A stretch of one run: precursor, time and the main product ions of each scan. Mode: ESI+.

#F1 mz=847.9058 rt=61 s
847.907	100
846.252	19
845.926	20
845.610	17
845.324	10
845.092	12
844.945	6
844.823	10
844.584	7
844.264	8
830.812	9
830.308	8
781.528	9
737.495	10
724.491	8
723.489	11
709.465	6
680.454	7
665.445	14
621.419	8
619.403	7
607.404	8
571.434	8
563.373	13
549.363	11
505.332	10
491.318	6
447.296	7
433.277	7
233.175	6
173.115	6
161.117	8
147.100	6
143.110	8
117.090	12
97.063	8

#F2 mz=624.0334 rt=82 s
624.037	5
622.029	100
558.014	6
540.003	15
477.988	7
475.993	9
455.990	6
393.971	7
331.956	6

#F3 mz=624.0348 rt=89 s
622.029	100
540.004	11
477.987	6
455.988	4
413.976	5
393.972	6
291.937	5

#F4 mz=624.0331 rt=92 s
622.027	100
558.019	5
540.003	17
477.991	9
475.995	6
455.982	8
415.976	5
393.970	9
333.951	4
125.992	4

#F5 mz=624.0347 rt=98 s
622.029	100
558.017	4
540.007	11
477.986	6
475.990	11
455.984	4
393.967	5
331.954	6

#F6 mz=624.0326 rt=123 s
622.028	100
558.011	7
541.014	4
540.004	14
477.991	6
475.991	8
455.987	5
413.976	9
393.968	9
351.956	5
331.949	5
289.942	7
245.935	5
204.974	5

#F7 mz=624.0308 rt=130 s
624.039	4
622.029	100
558.013	6
540.007	12
477.989	11
475.994	6
455.989	7
393.970	8
331.954	4

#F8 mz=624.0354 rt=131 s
622.030	100
540.004	11
415.975	5
393.966	6
331.956	4

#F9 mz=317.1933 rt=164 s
317.192	100
315.180	5
240.990	13
180.986	6
162.973	8
149.071	7
105.071	8

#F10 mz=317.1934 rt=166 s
317.193	100
315.177	12
162.977	7

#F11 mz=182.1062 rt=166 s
182.105	30
164.136	29
164.068	38
163.131	100
162.091	84
156.106	35
150.087	31
149.021	18
147.026	18
139.048	19
128.069	31
107.070	35
105.069	56
101.000	19
97.969	20

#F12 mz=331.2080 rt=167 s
331.207	100
329.189	18
287.196	5
273.157	6
254.102	5
253.025	4
191.031	4
185.114	7
173.098	6
152.052	4
139.075	5

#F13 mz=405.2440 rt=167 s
405.245	100
403.223	8
403.173	9
387.228	9
375.171	5
283.176	6
247.085	4
185.123	5
152.046	6
151.072	7
136.088	8
135.079	8

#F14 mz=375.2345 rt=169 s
375.235	100
373.210	11
341.226	5
261.057	4
142.087	4
105.067	7

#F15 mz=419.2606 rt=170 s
419.261	100
339.959	8
105.071	12

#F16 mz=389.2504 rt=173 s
389.250	100
387.199	2
217.081	3
207.116	2
201.127	2
152.047	13
149.024	6
135.048	2
119.048	1

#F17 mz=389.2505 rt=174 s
389.251	100
387.234	2
356.202	2
354.222	1
197.100	1
154.042	2
153.052	1
152.049	25
150.024	2
149.023	4
136.972	1
135.080	1
135.021	2
121.062	1
105.071	1

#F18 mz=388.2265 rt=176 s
388.227	32
153.051	4
152.049	100

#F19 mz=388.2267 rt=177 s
388.226	45
356.203	5
343.203	5
154.043	5
153.051	13
152.048	100
149.022	10
136.972	4
133.103	4
119.091	5

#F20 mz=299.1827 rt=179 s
299.183	100
297.211	4
283.102	4
275.259	3
257.247	5
223.100	5
214.175	3
193.052	10
162.973	6
149.022	5

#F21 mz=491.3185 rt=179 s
491.319	100
489.247	3
489.214	2
475.294	2
161.090	2

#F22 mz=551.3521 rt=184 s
551.354	48
549.361	100
522.343	13
521.342	41
475.260	4
333.191	6
308.212	7
307.210	36
238.127	6
237.119	4

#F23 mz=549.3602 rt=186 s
549.360	100
547.350	2
547.311	2
522.336	4
521.342	15
503.273	3
379.232	3
353.257	2
333.189	4
307.209	11
305.148	3
235.091	2
211.134	2

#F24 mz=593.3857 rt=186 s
593.387	100
591.217	4
197.122	4
147.083	3

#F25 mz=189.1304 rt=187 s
189.131	100
187.113	8
147.118	5
147.092	10
130.093	5

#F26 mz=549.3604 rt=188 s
549.360	100
547.342	4
521.337	11
333.190	4
307.206	6

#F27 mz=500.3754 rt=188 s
453.319	6
357.250	5
311.205	5
286.231	22
285.229	100
189.159	12
144.121	12
143.118	99
126.092	6
117.136	6
100.110	4

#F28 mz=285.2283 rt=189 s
283.150	9
213.130	5
207.146	6
150.063	11
149.059	100
138.064	5
137.060	31
121.063	19
109.066	21

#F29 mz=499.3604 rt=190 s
499.361	40
311.208	4
286.232	10
285.229	72
189.160	13
144.121	10
143.119	100
126.091	6

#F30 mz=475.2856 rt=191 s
475.288	100
473.267	5
415.268	10
397.172	6
265.144	4

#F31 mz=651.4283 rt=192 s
651.429	100
649.413	5
648.332	3
365.230	11

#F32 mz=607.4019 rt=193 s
607.401	100
605.370	3
605.326	3
366.226	2
365.227	2

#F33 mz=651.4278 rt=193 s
651.428	100
649.380	5
649.304	3
365.231	4
339.233	6
337.109	5

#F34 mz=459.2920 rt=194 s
459.293	100
439.318	1
419.250	2
418.254	4
417.246	5
337.292	2
254.098	2
247.129	2
170.111	3

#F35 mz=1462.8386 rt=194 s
1462.840	100
1449.828	2
1448.826	2
1447.830	3
1446.833	6
1445.830	11
1444.827	13
1427.813	4
1426.832	3
1418.850	2
1410.796	2
1245.757	2
1244.749	3
1117.646	5
976.578	2
975.575	3
860.513	2
833.460	2
815.445	2
756.477	2
732.420	2
731.432	2
630.387	2
616.371	9
615.370	17
598.347	3
597.362	2
579.354	2
543.316	2
486.289	4
468.280	2
386.246	2
385.242	7
258.143	2
239.144	2
231.134	2

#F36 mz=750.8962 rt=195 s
750.896	100
748.776	3
747.555	3
744.925	4
744.411	5
743.918	6
743.410	7
742.908	16
742.391	8
741.884	4
732.429	3
731.873	4
730.395	3
729.879	5
729.388	7
728.882	12
721.380	4
720.891	4
719.880	3
715.872	5
715.372	6
714.868	3
712.373	4
705.842	3
701.372	2
692.882	4
692.846	4
663.875	4
663.350	3
662.842	4
653.359	3
564.270	3
388.216	7
387.213	30
365.229	4
261.123	3

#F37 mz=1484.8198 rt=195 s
1484.820	100
1483.291	3
1482.830	2
1481.898	3
1479.870	4
1466.850	3
1465.857	6
1464.843	16
1463.844	23
1462.837	18
1446.849	4
1445.823	3
1444.823	3
1429.821	2
1409.801	2
816.456	2
758.886	2
758.396	2
753.401	2
752.894	4
752.407	7
751.897	22
751.398	37
751.282	2
750.898	42
750.825	3
616.366	3
385.241	3

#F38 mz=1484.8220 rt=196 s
1484.826	100
1482.859	2
1482.312	3
1481.878	2
1479.858	2
1465.860	4
1464.836	10
1463.844	18
1462.843	17
1445.826	3
1444.833	3
760.384	2
759.887	2
759.385	2
758.960	2
758.882	3
753.398	2
752.905	3
752.401	6
751.900	12
751.399	30
750.896	45
615.370	3

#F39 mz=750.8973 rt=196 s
750.897	31
389.222	6
388.218	21
387.214	100
385.198	5

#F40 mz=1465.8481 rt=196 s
1465.850	12
1463.846	86
1462.842	100
1446.828	5
1445.833	9
1444.827	10
616.375	5
615.370	10
385.243	6

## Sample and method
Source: Cyanobacteria
Instrument: maXis
Dataset: Cyanobacteria Plate 32 33 34
